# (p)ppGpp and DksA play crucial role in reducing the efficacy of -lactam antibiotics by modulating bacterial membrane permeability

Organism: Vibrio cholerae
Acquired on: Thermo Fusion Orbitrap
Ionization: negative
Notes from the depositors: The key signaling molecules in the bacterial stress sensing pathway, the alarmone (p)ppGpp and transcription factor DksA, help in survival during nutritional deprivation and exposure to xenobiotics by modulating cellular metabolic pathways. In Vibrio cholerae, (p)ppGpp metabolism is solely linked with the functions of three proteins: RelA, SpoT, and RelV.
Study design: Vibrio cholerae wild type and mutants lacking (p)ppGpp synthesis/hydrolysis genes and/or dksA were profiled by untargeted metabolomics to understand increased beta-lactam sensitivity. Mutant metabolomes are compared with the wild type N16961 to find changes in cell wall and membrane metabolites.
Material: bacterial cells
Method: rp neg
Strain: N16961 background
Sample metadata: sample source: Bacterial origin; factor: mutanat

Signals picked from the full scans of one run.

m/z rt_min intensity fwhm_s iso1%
116.0351 5.63 3.0e4 37 -
819.3370 5.63 2.7e4 9 -
819.8381 5.63 1.1e4 11 -
199.0248 5.63 1.1e4 7 -
172.0073 5.63 1.0e4 13 -
196.0050 5.63 9.4e3 9 -
139.0399 5.63 4.8e3 50 -
212.9952 5.63 4.7e3 11 -
388.8741 5.63 3.9e3 37 -
191.9318 5.63 3.6e3 21 -
361.8723 5.63 3.5e3 20 -
617.2243 5.63 3.3e3 7 -
134.0471 5.66 3.1e4 273 -
332.0592 5.66 3.1e4 7 -
297.0165 5.66 8.7e3 7 -
195.0411 5.66 6.7e3 9 -
416.8470 5.66 6.2e3 193 -
224.9088 5.66 4.0e3 11 -
98.9557 5.66 3.5e3 37 -
76.9878 5.66 3.3e3 23 -
142.9750 5.66 2.9e3 11 -
130.9440 5.69 3.0e4 108 -
90.9955 5.69 1.2e4 46 -
91.0120 5.69 1.0e4 34 -
136.8629 5.69 8.2e3 14 -
115.0147 5.69 5.5e3 36 -
241.8994 5.69 4.4e3 12 -
112.0232 5.69 4.1e3 89 -
306.9243 5.69 3.7e3 168 -
854.3537 5.72 9.3e3 5 -
468.8969 5.72 4.8e3 25 -
151.0399 5.72 3.7e3 7 -
334.9973 5.72 3.5e3 21 -
270.9710 5.72 3.5e3 16 -
146.9828 5.72 3.3e3 34 -
562.0425 5.72 3.0e3 20 -
375.8441 5.72 2.8e3 20 -
113.9260 5.75 4.0e3 66 -
242.8876 5.75 2.8e3 21 -
99.0449 5.78 7.5e3 186 -
175.0611 5.78 5.3e3 7 -
100.0038 5.78 4.9e3 37 -
383.0523 5.78 4.4e3 20 -
393.8941 5.78 4.1e3 37 -
269.8452 5.78 3.9e3 51 -
790.0665 5.81 3.8e4 7 -
808.0775 5.81 2.4e4 7 -
460.8560 5.81 5.9e3 115 -
387.1147 5.81 5.2e3 121 -
140.0351 5.81 3.8e3 16 -
165.8943 5.81 3.0e3 12 -
146.9335 5.81 2.5e3 11 -
394.5295 5.84 2.0e4 9 -
472.2416 5.84 8.0e3 11 -
439.8885 5.84 7.2e3 114 -
136.8628 5.84 6.7e3 12 -
248.8872 5.84 4.8e3 69 -
330.8993 5.84 3.8e3 57 -
181.9765 5.84 3.6e3 30 -
102.9334 5.84 3.4e3 11 -
324.9428 5.84 3.4e3 48 -
90.9931 5.87 1.8e4 20 -
112.9991 5.87 1.7e4 71 -
365.8888 5.87 5.5e3 76 -
96.9599 5.90 3.7e4 27 -
116.0351 5.90 3.0e4 30 -
85.0293 5.90 3.6e3 23 -
299.9239 5.90 3.1e3 20 -
273.0342 5.93 1.0e4 7 -
114.9896 5.93 8.8e3 28 -
149.0242 5.93 6.8e3 137 -
401.8524 5.93 5.4e3 50 -
480.8864 5.93 3.9e3 36 -
424.8184 5.93 2.4e3 12 -
357.2510 5.95 9.3e3 7 -
133.0141 5.95 4.7e3 21 -
224.9088 5.95 4.2e3 32 -
184.9503 5.95 3.9e3 23 -
235.9087 5.95 3.8e3 20 -
234.9118 5.95 3.2e3 23 -
241.8993 5.95 3.2e3 11 -
91.0141 5.98 1.7e4 25 -
232.9319 5.98 9.6e3 209 -
147.9700 5.98 4.0e3 92 -
249.9050 5.98 3.4e3 43 -
112.0402 5.98 3.3e3 12 -
92.0076 6.01 1.1e4 351 -
259.1301 6.01 9.4e3 11 -
205.9359 6.01 5.3e3 55 -
598.8542 6.01 4.3e3 51 -
334.8803 6.01 4.0e3 19 -
320.9039 6.01 3.6e3 23 -
139.0763 6.04 2.6e4 18 -
365.8836 6.04 3.2e3 11 -
142.9749 6.04 3.1e3 9 -
181.9471 6.04 2.9e3 28 -
314.2087 6.07 2.6e4 7 -
806.1323 6.07 1.9e4 7 -
136.8629 6.07 9.3e3 19 -
260.9164 6.07 9.0e3 138 -
